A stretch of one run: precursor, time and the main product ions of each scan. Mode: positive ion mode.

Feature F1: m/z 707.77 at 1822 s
> 371.152 : 20
> 407.244 : 26
> 438.144 : 23
> 467.556 : 20
> 543.237 : 26
> 570.907 : 22
> 587.542 : 55
> 639.774 : 48
> 648.460 : 32
> 661.590 : 28
> 663.233 : 21
> 672.209 : 66
> 689.354 : 62
> 690.349 : 100

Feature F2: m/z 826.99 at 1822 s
> 314.035 : 47
> 316.301 : 39
> 378.979 : 46
> 473.318 : 37
> 571.059 : 41
> 625.193 : 40
> 690.825 : 84
> 708.643 : 41
> 762.291 : 42
> 766.617 : 39
> 769.209 : 54
> 782.351 : 96
> 791.100 : 74
> 809.356 : 100

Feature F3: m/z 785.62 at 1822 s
> 479.207 : 32
> 489.423 : 17
> 649.258 : 25
> 668.282 : 43
> 682.705 : 17
> 683.291 : 39
> 725.620 : 40
> 738.808 : 23
> 739.597 : 22
> 743.255 : 33
> 744.065 : 18
> 767.134 : 21
> 767.693 : 100
> 768.320 : 22

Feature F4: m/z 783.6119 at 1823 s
> 387.088 : 15
> 422.229 : 19
> 501.381 : 30
> 511.862 : 18
> 666.573 : 13
> 668.479 : 25
> 710.296 : 12
> 714.748 : 14
> 715.569 : 62
> 728.268 : 14
> 730.610 : 22
> 736.762 : 14
> 739.334 : 12
> 765.541 : 100

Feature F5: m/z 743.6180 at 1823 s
> 412.291 : 20
> 414.157 : 21
> 489.334 : 42
> 549.400 : 18
> 616.211 : 34
> 624.639 : 24
> 654.388 : 26
> 658.110 : 15
> 675.870 : 26
> 681.250 : 18
> 696.702 : 91
> 697.648 : 28
> 725.325 : 100
> 727.348 : 25

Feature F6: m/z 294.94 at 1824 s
> 226.885 : 100
> 234.192 : 10
> 236.220 : 12
> 248.182 : 10
> 250.230 : 10
> 251.028 : 10
> 252.066 : 10
> 253.058 : 10
> 254.080 : 10
> 266.157 : 14
> 267.113 : 9
> 276.059 : 53
> 277.129 : 52
> 278.037 : 21

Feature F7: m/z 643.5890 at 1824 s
> 356.193 : 40
> 375.063 : 33
> 390.100 : 34
> 431.264 : 35
> 471.051 : 32
> 507.113 : 29
> 515.181 : 32
> 516.304 : 31
> 574.722 : 40
> 584.146 : 27
> 597.130 : 100
> 600.405 : 27
> 616.396 : 27
> 625.263 : 77

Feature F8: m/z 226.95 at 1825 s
> 90.878 : 7
> 158.837 : 100
> 166.146 : 2
> 167.015 : 2
> 168.133 : 2
> 184.068 : 4
> 185.009 : 3
> 186.027 : 3
> 198.013 : 3
> 199.064 : 6
> 208.133 : 13
> 209.053 : 7
> 211.147 : 2
> 212.093 : 3

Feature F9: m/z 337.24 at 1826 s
> 252.112 : 7
> 266.207 : 8
> 277.106 : 18
> 278.197 : 8
> 291.159 : 8
> 291.856 : 7
> 293.231 : 14
> 294.267 : 10
> 295.266 : 11
> 302.284 : 7
> 309.244 : 15
> 310.182 : 16
> 319.022 : 100
> 320.180 : 33

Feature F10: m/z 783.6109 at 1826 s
> 440.250 : 11
> 550.674 : 11
> 635.003 : 11
> 647.814 : 23
> 648.476 : 11
> 654.311 : 13
> 664.545 : 25
> 666.523 : 100
> 668.508 : 21
> 699.527 : 14
> 716.480 : 18
> 726.273 : 24
> 738.207 : 28
> 766.278 : 45

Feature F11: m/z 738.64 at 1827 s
> 339.170 : 30
> 417.053 : 41
> 419.137 : 34
> 422.985 : 24
> 456.335 : 26
> 493.060 : 23
> 550.075 : 24
> 588.271 : 42
> 653.388 : 46
> 669.449 : 24
> 692.938 : 30
> 694.323 : 52
> 720.435 : 100
> 721.389 : 87

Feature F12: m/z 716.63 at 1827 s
> 367.068 : 46
> 385.746 : 29
> 402.135 : 32
> 553.553 : 48
> 566.978 : 33
> 591.013 : 66
> 592.745 : 33
> 648.924 : 78
> 657.012 : 100
> 670.592 : 71
> 680.552 : 34
> 687.809 : 46
> 688.646 : 34
> 698.501 : 86

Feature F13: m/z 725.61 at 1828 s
> 252.318 : 13
> 275.063 : 12
> 430.913 : 100
> 431.432 : 38
> 449.188 : 37
> 512.124 : 11
> 568.903 : 11
> 586.444 : 13
> 598.609 : 14
> 622.529 : 12
> 657.124 : 25
> 683.175 : 32
> 707.228 : 22
> 708.117 : 37

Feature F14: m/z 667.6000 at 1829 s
> 446.844 : 24
> 521.457 : 26
> 530.799 : 39
> 539.570 : 19
> 598.689 : 42
> 599.507 : 51
> 620.901 : 35
> 622.178 : 25
> 623.293 : 55
> 628.744 : 23
> 631.300 : 27
> 649.212 : 100
> 650.275 : 43
> 651.208 : 21

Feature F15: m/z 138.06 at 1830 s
> 55.945 : 16
> 69.002 : 3
> 78.886 : 2
> 93.025 : 2
> 94.857 : 10
> 95.984 : 47
> 96.957 : 100
> 109.944 : 33
> 111.093 : 26
> 120.923 : 46
> 129.970 : 10

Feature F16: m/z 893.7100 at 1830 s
> 339.664 : 60
> 455.251 : 62
> 475.077 : 75
> 530.219 : 77
> 561.274 : 100
> 637.311 : 48
> 756.699 : 71
> 764.607 : 71
> 807.890 : 48
> 847.370 : 76
> 847.889 : 54
> 849.141 : 73
> 874.569 : 50
> 875.460 : 51

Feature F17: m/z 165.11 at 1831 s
> 58.898 : 4
> 82.885 : 27
> 95.014 : 3
> 106.012 : 3
> 120.121 : 2
> 121.962 : 12
> 122.960 : 18
> 123.980 : 95
> 135.062 : 4
> 137.065 : 14
> 138.072 : 6
> 146.976 : 13
> 147.925 : 100
> 150.132 : 3

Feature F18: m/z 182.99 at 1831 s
> 101.117 : 8
> 112.100 : 3
> 123.936 : 6
> 124.966 : 3
> 138.951 : 4
> 140.006 : 5
> 140.836 : 3
> 141.900 : 100
> 151.069 : 3
> 154.150 : 2
> 155.057 : 4
> 164.156 : 4
> 165.027 : 14
> 166.096 : 5

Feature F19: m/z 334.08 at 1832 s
> 272.057 : 20
> 274.118 : 21
> 275.220 : 20
> 286.971 : 18
> 288.031 : 26
> 289.129 : 18
> 290.135 : 22
> 292.134 : 13
> 298.287 : 12
> 305.056 : 24
> 306.206 : 26
> 315.153 : 53
> 316.166 : 100
> 317.103 : 18

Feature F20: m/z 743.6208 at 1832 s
> 482.329 : 16
> 490.435 : 21
> 550.525 : 16
> 561.979 : 19
> 617.188 : 23
> 665.997 : 18
> 676.150 : 19
> 676.821 : 29
> 686.247 : 27
> 697.147 : 20
> 699.812 : 17
> 701.067 : 16
> 725.767 : 16
> 726.394 : 100

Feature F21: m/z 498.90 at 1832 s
> 226.903 : 9
> 329.038 : 6
> 362.718 : 38
> 371.319 : 7
> 430.653 : 78
> 438.399 : 100
> 439.303 : 32
> 452.286 : 13
> 453.352 : 6
> 455.126 : 12
> 470.234 : 8
> 471.173 : 11
> 480.246 : 45
> 481.283 : 41

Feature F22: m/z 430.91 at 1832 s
> 227.016 : 20
> 294.242 : 8
> 294.979 : 19
> 359.271 : 6
> 362.206 : 9
> 362.771 : 100
> 371.087 : 12
> 384.965 : 8
> 386.321 : 7
> 387.127 : 11
> 389.174 : 5
> 403.092 : 11
> 412.090 : 28
> 413.157 : 33

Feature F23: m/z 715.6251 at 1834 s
> 459.315 : 26
> 468.389 : 37
> 570.366 : 26
> 579.085 : 54
> 583.989 : 31
> 595.563 : 33
> 647.225 : 58
> 648.249 : 69
> 655.112 : 32
> 657.538 : 41
> 671.229 : 82
> 687.075 : 26
> 697.327 : 100
> 698.294 : 63

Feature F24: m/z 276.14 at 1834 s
> 192.167 : 10
> 204.093 : 12
> 216.095 : 19
> 217.235 : 17
> 218.047 : 13
> 230.087 : 23
> 231.011 : 16
> 232.014 : 21
> 233.182 : 11
> 233.732 : 11
> 247.202 : 10
> 248.080 : 27
> 258.151 : 100
> 259.014 : 25

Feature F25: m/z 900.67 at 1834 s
> 345.170 : 39
> 546.135 : 52
> 608.234 : 30
> 615.566 : 61
> 643.921 : 35
> 653.320 : 28
> 666.085 : 31
> 696.496 : 34
> 764.165 : 100
> 820.995 : 34
> 832.456 : 29
> 854.794 : 50
> 872.295 : 29
> 883.189 : 35

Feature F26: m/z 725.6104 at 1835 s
> 219.874 : 17
> 379.443 : 22
> 407.152 : 17
> 407.894 : 17
> 431.228 : 47
> 432.022 : 100
> 446.337 : 28
> 654.779 : 32
> 665.449 : 20
> 671.771 : 23
> 675.487 : 19
> 680.449 : 59
> 682.555 : 18
> 684.408 : 19

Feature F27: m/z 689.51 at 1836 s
> 251.166 : 44
> 450.079 : 44
> 470.890 : 37
> 516.401 : 54
> 527.101 : 40
> 552.958 : 52
> 562.743 : 38
> 571.024 : 45
> 573.279 : 40
> 630.538 : 33
> 643.180 : 40
> 645.337 : 62
> 653.417 : 100
> 671.165 : 90

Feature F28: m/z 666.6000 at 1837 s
> 363.042 : 38
> 505.136 : 59
> 506.164 : 38
> 530.968 : 98
> 540.810 : 58
> 577.360 : 40
> 579.451 : 41
> 598.312 : 88
> 602.390 : 43
> 620.138 : 100
> 622.150 : 68
> 630.080 : 58
> 648.136 : 86
> 649.253 : 72

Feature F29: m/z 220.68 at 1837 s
> 161.097 : 18
> 162.017 : 13
> 163.017 : 10
> 175.114 : 21
> 176.107 : 17
> 177.095 : 23
> 178.033 : 42
> 179.047 : 37
> 191.966 : 17
> 193.083 : 11
> 202.058 : 66
> 203.035 : 100
> 204.034 : 57
> 205.065 : 13

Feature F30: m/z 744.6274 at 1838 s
> 358.128 : 14
> 407.325 : 15
> 467.225 : 15
> 526.718 : 13
> 547.870 : 14
> 561.953 : 13
> 600.062 : 20
> 609.076 : 21
> 676.857 : 14
> 687.521 : 14
> 699.058 : 32
> 709.054 : 14
> 709.652 : 29
> 727.318 : 100

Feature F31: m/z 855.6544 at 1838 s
> 492.807 : 5
> 543.400 : 3
> 590.730 : 3
> 641.218 : 4
> 651.047 : 3
> 702.652 : 3
> 718.661 : 11
> 729.238 : 4
> 739.584 : 3
> 762.071 : 3
> 796.862 : 7
> 808.924 : 3
> 837.055 : 7
> 855.665 : 100

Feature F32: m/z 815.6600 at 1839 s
> 408.067 : 18
> 438.935 : 19
> 481.318 : 15
> 657.393 : 17
> 725.462 : 20
> 746.921 : 63
> 755.354 : 24
> 757.228 : 100
> 757.832 : 72
> 770.459 : 24
> 773.082 : 41
> 775.273 : 20
> 797.350 : 77
> 799.632 : 21

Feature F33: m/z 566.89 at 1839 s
> 421.045 : 5
> 429.914 : 11
> 430.757 : 100
> 481.190 : 7
> 498.715 : 29
> 505.199 : 6
> 508.567 : 5
> 509.316 : 5
> 520.077 : 8
> 522.074 : 12
> 523.276 : 14
> 538.327 : 9
> 548.245 : 13
> 549.054 : 12

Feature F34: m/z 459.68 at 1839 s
> 344.089 : 16
> 374.443 : 17
> 390.905 : 15
> 392.122 : 30
> 398.988 : 21
> 401.092 : 18
> 412.966 : 26
> 414.283 : 16
> 415.207 : 60
> 416.330 : 28
> 431.170 : 31
> 441.142 : 75
> 442.114 : 100
> 443.149 : 15

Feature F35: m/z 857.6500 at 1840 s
> 427.070 : 19
> 490.718 : 28
> 601.547 : 20
> 656.182 : 27
> 682.974 : 26
> 687.313 : 24
> 720.876 : 41
> 725.559 : 100
> 788.753 : 36
> 811.030 : 46
> 813.474 : 23
> 815.346 : 82
> 838.904 : 33
> 839.824 : 39

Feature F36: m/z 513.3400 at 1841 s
> 377.103 : 20
> 429.103 : 10
> 441.297 : 17
> 444.705 : 17
> 445.362 : 11
> 451.220 : 11
> 466.865 : 19
> 467.555 : 12
> 469.140 : 38
> 470.032 : 12
> 477.359 : 14
> 485.327 : 12
> 495.278 : 100
> 496.130 : 38

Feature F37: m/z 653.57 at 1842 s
> 369.261 : 30
> 383.285 : 100
> 389.340 : 26
> 468.535 : 28
> 516.779 : 65
> 517.810 : 31
> 533.416 : 30
> 585.019 : 53
> 606.822 : 28
> 607.650 : 45
> 609.358 : 73
> 615.370 : 30
> 626.298 : 34
> 635.189 : 70

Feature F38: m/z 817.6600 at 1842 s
> 407.169 : 23
> 497.347 : 21
> 526.189 : 42
> 535.320 : 23
> 541.710 : 27
> 563.299 : 28
> 681.133 : 29
> 749.158 : 51
> 759.450 : 100
> 760.069 : 34
> 764.696 : 25
> 770.962 : 27
> 773.082 : 49
> 781.189 : 22

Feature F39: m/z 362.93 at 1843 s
> 226.897 : 100
> 230.199 : 10
> 294.903 : 10
> 303.106 : 7
> 304.130 : 10
> 316.149 : 7
> 318.151 : 11
> 319.173 : 10
> 320.173 : 10
> 321.138 : 7
> 334.143 : 11
> 335.082 : 11
> 344.142 : 37
> 345.148 : 37

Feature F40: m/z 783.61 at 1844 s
> 417.291 : 31
> 461.038 : 19
> 627.392 : 17
> 653.469 : 15
> 664.583 : 15
> 668.223 : 21
> 679.037 : 19
> 715.044 : 18
> 721.370 : 16
> 728.311 : 17
> 730.290 : 36
> 736.774 : 30
> 755.952 : 27
> 765.260 : 100

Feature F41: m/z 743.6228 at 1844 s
> 397.222 : 26
> 459.441 : 18
> 487.272 : 16
> 489.361 : 14
> 606.749 : 36
> 627.540 : 19
> 674.479 : 22
> 675.119 : 26
> 685.592 : 20
> 697.098 : 17
> 699.616 : 22
> 701.200 : 29
> 715.318 : 19
> 725.365 : 100

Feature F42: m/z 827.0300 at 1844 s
> 293.316 : 31
> 478.910 : 45
> 593.342 : 34
> 598.382 : 35
> 638.628 : 51
> 700.011 : 41
> 758.911 : 64
> 768.901 : 35
> 781.341 : 32
> 782.863 : 31
> 804.871 : 53
> 807.143 : 42
> 808.528 : 39
> 809.304 : 100

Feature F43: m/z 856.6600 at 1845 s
> 427.465 : 30
> 443.175 : 43
> 507.474 : 30
> 518.489 : 69
> 533.414 : 30
> 537.075 : 30
> 599.751 : 43
> 719.608 : 69
> 728.026 : 38
> 776.909 : 42
> 787.284 : 71
> 796.367 : 36
> 809.761 : 100
> 838.473 : 32

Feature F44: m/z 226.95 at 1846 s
> 158.860 : 100
> 166.097 : 2
> 184.008 : 2
> 184.993 : 2
> 197.995 : 3
> 199.044 : 4
> 207.990 : 9
> 209.059 : 6
> 209.972 : 2

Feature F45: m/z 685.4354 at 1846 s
> 352.125 : 22
> 433.113 : 18
> 469.165 : 23
> 473.477 : 21
> 524.443 : 28
> 548.966 : 20
> 566.652 : 18
> 616.678 : 48
> 625.629 : 24
> 638.690 : 24
> 639.441 : 41
> 641.877 : 31
> 666.398 : 24
> 667.208 : 100

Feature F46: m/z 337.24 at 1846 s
> 253.165 : 11
> 266.152 : 11
> 278.079 : 24
> 291.072 : 11
> 292.124 : 18
> 293.010 : 21
> 294.077 : 19
> 295.022 : 14
> 296.183 : 17
> 301.310 : 11
> 309.289 : 21
> 310.143 : 13
> 319.124 : 100
> 320.177 : 66

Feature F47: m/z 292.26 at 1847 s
> 219.107 : 100
> 232.239 : 4
> 233.264 : 3
> 234.144 : 3
> 246.243 : 3
> 247.130 : 2
> 248.072 : 4
> 249.089 : 3
> 250.077 : 2
> 251.038 : 3
> 264.076 : 6
> 265.051 : 3
> 274.104 : 22
> 275.109 : 9

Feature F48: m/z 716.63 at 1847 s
> 438.528 : 37
> 488.922 : 36
> 537.884 : 41
> 547.245 : 39
> 559.503 : 40
> 581.042 : 58
> 636.528 : 51
> 670.061 : 51
> 672.329 : 100
> 680.160 : 48
> 697.698 : 44
> 698.409 : 41
> 698.915 : 58
> 699.535 : 75

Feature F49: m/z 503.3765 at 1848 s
> 192.814 : 17
> 387.076 : 18
> 434.659 : 14
> 443.303 : 17
> 444.079 : 15
> 445.159 : 17
> 457.140 : 20
> 459.262 : 27
> 460.012 : 26
> 467.107 : 17
> 475.440 : 16
> 485.278 : 38
> 486.311 : 46
> 487.272 : 100

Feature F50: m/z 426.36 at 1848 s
> 301.179 : 34
> 313.293 : 20
> 315.170 : 54
> 364.956 : 16
> 366.072 : 28
> 367.130 : 14
> 380.193 : 23
> 382.071 : 23
> 383.240 : 48
> 385.064 : 84
> 398.181 : 25
> 402.810 : 17
> 408.218 : 100
> 409.201 : 86

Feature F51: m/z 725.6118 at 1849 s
> 329.247 : 6
> 366.226 : 7
> 431.080 : 100
> 445.283 : 9
> 448.853 : 13
> 473.430 : 9
> 489.798 : 7
> 588.988 : 7
> 607.406 : 7
> 635.189 : 6
> 657.321 : 16
> 679.081 : 15
> 707.054 : 18
> 708.400 : 7

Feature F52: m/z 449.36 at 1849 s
> 317.172 : 25
> 365.189 : 20
> 369.349 : 19
> 380.968 : 44
> 391.886 : 18
> 402.967 : 60
> 404.000 : 26
> 404.811 : 22
> 405.367 : 38
> 407.237 : 17
> 421.211 : 44
> 431.151 : 100
> 432.106 : 86
> 433.318 : 21

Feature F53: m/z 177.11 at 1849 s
> 95.069 : 10
> 97.109 : 4
> 110.056 : 4
> 121.137 : 10
> 123.021 : 5
> 133.934 : 4
> 134.978 : 13
> 135.946 : 100
> 149.025 : 48
> 149.821 : 16
> 159.025 : 22
> 159.993 : 29
> 162.043 : 12
> 171.076 : 7

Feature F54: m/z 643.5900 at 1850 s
> 355.164 : 34
> 465.403 : 30
> 497.441 : 29
> 507.517 : 65
> 517.111 : 28
> 558.600 : 46
> 559.272 : 46
> 571.229 : 29
> 574.807 : 100
> 596.999 : 37
> 599.471 : 34
> 600.272 : 32
> 607.208 : 36
> 625.411 : 99

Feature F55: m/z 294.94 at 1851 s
> 220.165 : 7
> 226.930 : 100
> 235.114 : 10
> 236.161 : 7
> 237.157 : 7
> 250.080 : 8
> 251.073 : 7
> 252.072 : 9
> 254.258 : 10
> 266.146 : 8
> 267.091 : 9
> 276.193 : 46
> 277.105 : 33
> 278.192 : 12

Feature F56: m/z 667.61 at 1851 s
> 329.121 : 35
> 376.183 : 18
> 377.993 : 16
> 379.198 : 21
> 517.398 : 18
> 530.840 : 28
> 531.535 : 15
> 593.274 : 15
> 603.306 : 16
> 607.178 : 27
> 620.906 : 19
> 621.807 : 19
> 623.444 : 48
> 649.130 : 100

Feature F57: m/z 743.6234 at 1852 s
> 321.236 : 42
> 373.217 : 33
> 489.039 : 34
> 507.064 : 34
> 608.473 : 36
> 617.422 : 29
> 640.777 : 32
> 676.060 : 66
> 676.937 : 59
> 698.565 : 60
> 705.608 : 38
> 725.771 : 38
> 726.384 : 76
> 727.271 : 100

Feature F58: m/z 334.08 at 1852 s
> 260.160 : 12
> 272.206 : 14
> 274.275 : 15
> 276.149 : 24
> 277.067 : 12
> 288.150 : 35
> 289.219 : 24
> 290.022 : 20
> 292.031 : 13
> 298.246 : 13
> 306.171 : 35
> 315.246 : 60
> 316.168 : 100
> 317.174 : 30

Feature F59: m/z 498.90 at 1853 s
> 226.809 : 6
> 362.824 : 46
> 430.773 : 100
> 436.999 : 5
> 438.297 : 96
> 438.804 : 10
> 439.394 : 33
> 455.380 : 8
> 456.328 : 5
> 462.452 : 7
> 471.357 : 10
> 477.831 : 7
> 480.289 : 61
> 481.249 : 32

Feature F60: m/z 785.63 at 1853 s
> 430.971 : 26
> 455.127 : 35
> 461.205 : 26
> 682.635 : 32
> 683.317 : 100
> 701.205 : 35
> 716.819 : 36
> 723.392 : 21
> 727.702 : 22
> 728.369 : 22
> 738.877 : 38
> 742.708 : 27
> 743.502 : 53
> 767.587 : 48

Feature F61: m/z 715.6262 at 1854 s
> 377.195 : 22
> 445.283 : 32
> 513.235 : 22
> 514.248 : 31
> 531.242 : 22
> 569.386 : 26
> 588.601 : 22
> 612.880 : 49
> 646.747 : 33
> 658.546 : 25
> 669.168 : 100
> 671.262 : 37
> 697.450 : 80
> 698.317 : 21

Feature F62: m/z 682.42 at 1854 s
> 354.047 : 31
> 378.214 : 32
> 554.143 : 34
> 610.392 : 29
> 612.558 : 29
> 614.194 : 83
> 623.598 : 31
> 635.264 : 37
> 636.053 : 100
> 638.384 : 54
> 639.363 : 37
> 663.988 : 79
> 664.493 : 67
> 665.256 : 42

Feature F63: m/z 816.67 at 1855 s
> 405.393 : 12
> 500.901 : 20
> 536.930 : 10
> 542.060 : 12
> 553.302 : 12
> 626.959 : 18
> 679.732 : 22
> 730.725 : 10
> 748.394 : 16
> 758.433 : 100
> 769.846 : 11
> 774.614 : 27
> 775.528 : 13
> 798.442 : 17

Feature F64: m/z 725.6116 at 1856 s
> 363.262 : 19
> 431.181 : 75
> 432.042 : 100
> 445.332 : 29
> 450.248 : 13
> 590.064 : 12
> 608.337 : 19
> 648.314 : 13
> 658.177 : 33
> 658.977 : 16
> 662.865 : 14
> 680.172 : 32
> 680.799 : 22
> 708.411 : 72

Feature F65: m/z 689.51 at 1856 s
> 289.120 : 20
> 293.113 : 20
> 405.162 : 21
> 461.219 : 25
> 554.018 : 25
> 561.325 : 28
> 595.068 : 21
> 617.673 : 21
> 620.970 : 53
> 622.220 : 20
> 642.701 : 100
> 646.493 : 23
> 671.449 : 98
> 672.254 : 38

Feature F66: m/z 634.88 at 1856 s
> 267.089 : 9
> 315.193 : 10
> 356.150 : 14
> 362.947 : 15
> 430.848 : 42
> 498.418 : 73
> 498.929 : 92
> 563.393 : 12
> 563.966 : 11
> 566.776 : 100
> 590.288 : 40
> 591.266 : 21
> 616.454 : 21
> 617.220 : 47

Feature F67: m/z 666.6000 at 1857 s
> 358.272 : 47
> 441.195 : 39
> 507.201 : 33
> 521.252 : 30
> 530.923 : 32
> 538.305 : 29
> 582.124 : 41
> 597.690 : 69
> 598.986 : 39
> 620.208 : 65
> 621.100 : 31
> 648.365 : 37
> 648.865 : 46
> 649.414 : 100

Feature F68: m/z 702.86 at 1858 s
> 329.196 : 10
> 391.126 : 11
> 395.064 : 11
> 430.663 : 49
> 566.705 : 100
> 573.026 : 14
> 621.319 : 13
> 634.798 : 70
> 657.062 : 14
> 666.718 : 11
> 673.550 : 9
> 684.262 : 10
> 685.188 : 17
> 687.938 : 9

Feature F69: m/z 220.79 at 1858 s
> 161.014 : 16
> 161.922 : 20
> 163.012 : 20
> 165.037 : 15
> 175.051 : 21
> 177.073 : 23
> 177.999 : 45
> 179.103 : 32
> 180.009 : 14
> 192.075 : 22
> 193.010 : 17
> 202.033 : 84
> 203.047 : 100
> 204.088 : 68

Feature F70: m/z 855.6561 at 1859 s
> 424.075 : 22
> 424.998 : 23
> 448.210 : 29
> 522.104 : 30
> 543.251 : 37
> 622.898 : 23
> 718.724 : 86
> 719.447 : 28
> 786.750 : 34
> 787.598 : 100
> 796.128 : 22
> 808.996 : 26
> 818.050 : 37
> 837.534 : 58

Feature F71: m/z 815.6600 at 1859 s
> 348.995 : 10
> 519.161 : 14
> 609.277 : 12
> 679.230 : 9
> 683.205 : 18
> 713.136 : 7
> 725.522 : 9
> 746.722 : 14
> 755.392 : 7
> 757.367 : 100
> 768.722 : 18
> 773.257 : 57
> 780.513 : 7
> 797.340 : 18

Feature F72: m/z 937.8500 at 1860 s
> 438.176 : 35
> 465.917 : 46
> 530.247 : 35
> 603.482 : 36
> 638.005 : 28
> 643.020 : 28
> 655.477 : 28
> 720.322 : 27
> 743.530 : 29
> 776.406 : 27
> 793.267 : 36
> 800.617 : 40
> 809.219 : 40
> 869.638 : 100

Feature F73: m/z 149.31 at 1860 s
> 66.942 : 12
> 88.018 : 11
> 104.943 : 15
> 106.917 : 25
> 107.927 : 100
> 109.973 : 12
> 120.979 : 31
> 122.123 : 16
> 124.015 : 5
> 130.900 : 6
> 131.992 : 17
> 132.985 : 18
> 133.902 : 5
> 140.171 : 23

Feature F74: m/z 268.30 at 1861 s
> 193.993 : 13
> 207.968 : 10
> 209.074 : 16
> 210.171 : 11
> 222.095 : 18
> 224.036 : 13
> 226.231 : 16
> 227.050 : 22
> 227.968 : 16
> 232.096 : 15
> 240.176 : 12
> 241.257 : 11
> 250.096 : 100
> 251.008 : 35

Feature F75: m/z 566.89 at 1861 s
> 362.941 : 5
> 430.689 : 100
> 431.213 : 8
> 441.004 : 4
> 498.135 : 10
> 498.829 : 9
> 503.196 : 4
> 520.101 : 6
> 521.293 : 6
> 523.059 : 11
> 548.284 : 9
> 548.992 : 6
> 549.541 : 5
> 566.896 : 9

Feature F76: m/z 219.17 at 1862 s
> 82.871 : 5
> 160.033 : 4
> 161.059 : 5
> 174.106 : 6
> 175.158 : 4
> 176.108 : 6
> 177.109 : 14
> 177.978 : 8
> 188.011 : 4
> 189.149 : 9
> 191.169 : 6
> 201.004 : 17
> 201.996 : 11
> 203.054 : 100

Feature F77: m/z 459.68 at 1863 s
> 391.179 : 55
> 392.179 : 25
> 400.162 : 19
> 400.977 : 22
> 402.152 : 18
> 413.070 : 51
> 414.152 : 17
> 415.343 : 24
> 416.248 : 44
> 423.195 : 29
> 428.251 : 18
> 431.354 : 35
> 441.140 : 94
> 442.127 : 100

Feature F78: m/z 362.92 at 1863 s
> 226.876 : 100
> 230.046 : 7
> 294.776 : 9
> 302.084 : 5
> 304.036 : 5
> 317.032 : 7
> 318.221 : 9
> 319.118 : 7
> 321.976 : 6
> 334.153 : 8
> 335.171 : 5
> 344.069 : 17
> 345.203 : 30
> 346.099 : 13

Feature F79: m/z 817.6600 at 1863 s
> 468.313 : 34
> 472.263 : 39
> 527.674 : 30
> 539.146 : 38
> 671.550 : 41
> 688.757 : 54
> 691.314 : 37
> 725.892 : 53
> 749.336 : 84
> 759.464 : 100
> 771.250 : 54
> 775.304 : 61
> 781.975 : 33
> 799.086 : 90

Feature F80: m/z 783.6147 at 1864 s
> 361.427 : 10
> 520.559 : 11
> 608.708 : 10
> 646.966 : 12
> 671.108 : 24
> 680.912 : 9
> 697.364 : 12
> 703.065 : 13
> 728.287 : 19
> 737.282 : 15
> 741.477 : 11
> 745.119 : 13
> 765.476 : 100
> 766.236 : 15

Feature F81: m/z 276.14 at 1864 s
> 176.215 : 9
> 216.118 : 19
> 217.034 : 13
> 218.164 : 11
> 220.056 : 11
> 230.181 : 20
> 232.071 : 20
> 233.155 : 18
> 234.174 : 22
> 245.113 : 9
> 248.123 : 24
> 257.193 : 14
> 258.125 : 100
> 259.053 : 32

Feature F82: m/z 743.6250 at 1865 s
> 324.244 : 17
> 347.153 : 18
> 360.349 : 19
> 425.129 : 21
> 427.232 : 16
> 549.494 : 36
> 575.324 : 21
> 606.992 : 15
> 674.534 : 18
> 696.956 : 17
> 699.005 : 22
> 707.649 : 22
> 725.214 : 100
> 727.656 : 23

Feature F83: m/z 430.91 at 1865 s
> 227.003 : 16
> 294.890 : 9
> 343.205 : 9
> 362.175 : 11
> 362.743 : 100
> 370.268 : 9
> 371.230 : 11
> 385.056 : 11
> 387.225 : 20
> 389.223 : 8
> 394.223 : 13
> 403.166 : 9
> 412.210 : 30
> 413.101 : 60

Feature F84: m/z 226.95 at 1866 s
> 158.897 : 100
> 166.095 : 2
> 182.194 : 2
> 184.117 : 3
> 185.178 : 2
> 186.146 : 3
> 198.122 : 4
> 198.986 : 2
> 208.087 : 8
> 209.074 : 6
> 209.995 : 3

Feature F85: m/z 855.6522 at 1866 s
> 453.518 : 50
> 496.444 : 34
> 511.861 : 45
> 584.913 : 57
> 608.449 : 66
> 647.798 : 36
> 694.729 : 37
> 702.876 : 46
> 719.786 : 91
> 787.568 : 57
> 788.778 : 100
> 810.075 : 38
> 811.686 : 34
> 818.248 : 41

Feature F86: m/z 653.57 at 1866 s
> 229.156 : 31
> 383.315 : 94
> 401.056 : 32
> 516.441 : 44
> 518.058 : 39
> 523.244 : 25
> 541.208 : 26
> 585.126 : 100
> 607.183 : 29
> 607.969 : 26
> 609.396 : 35
> 610.060 : 36
> 617.079 : 29
> 635.319 : 69

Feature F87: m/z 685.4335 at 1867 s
> 365.069 : 26
> 380.255 : 36
> 434.190 : 23
> 448.164 : 29
> 481.193 : 36
> 548.454 : 25
> 567.188 : 25
> 616.659 : 25
> 625.354 : 30
> 629.026 : 25
> 638.901 : 100
> 650.264 : 28
> 666.448 : 85
> 667.249 : 78

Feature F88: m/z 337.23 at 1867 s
> 235.082 : 11
> 276.955 : 11
> 278.053 : 21
> 291.174 : 13
> 292.186 : 10
> 293.231 : 23
> 294.141 : 27
> 295.291 : 16
> 301.102 : 11
> 309.219 : 19
> 310.042 : 11
> 318.335 : 20
> 319.123 : 100
> 320.226 : 37

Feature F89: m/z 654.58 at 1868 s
> 367.403 : 7
> 383.156 : 8
> 513.313 : 7
> 526.306 : 7
> 545.430 : 7
> 585.676 : 8
> 586.270 : 9
> 586.884 : 10
> 595.286 : 10
> 599.455 : 6
> 636.107 : 20
> 636.667 : 11
> 637.197 : 12
> 654.585 : 100

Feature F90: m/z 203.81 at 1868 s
> 125.860 : 39
> 159.962 : 27
> 161.055 : 36
> 161.962 : 48
> 163.067 : 76
> 167.860 : 24
> 174.036 : 17
> 175.137 : 48
> 176.094 : 60
> 185.064 : 20
> 186.010 : 100
> 187.077 : 57
> 188.039 : 23
> 189.085 : 22

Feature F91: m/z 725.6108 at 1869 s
> 387.207 : 6
> 429.410 : 5
> 431.034 : 100
> 445.330 : 6
> 449.320 : 11
> 505.483 : 8
> 656.654 : 7
> 658.097 : 7
> 679.458 : 13
> 683.374 : 12
> 689.323 : 9
> 701.389 : 6
> 707.345 : 6
> 708.297 : 6

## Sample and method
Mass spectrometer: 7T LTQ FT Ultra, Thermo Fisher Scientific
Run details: method: reverse phase LC, positive ESI, FT-ICR; run type: pooled QC
Project: MetaboLights MTBLS281 - GNPS Sponge exhalent seawater contains a unique chemical profile of dissolved organic matter
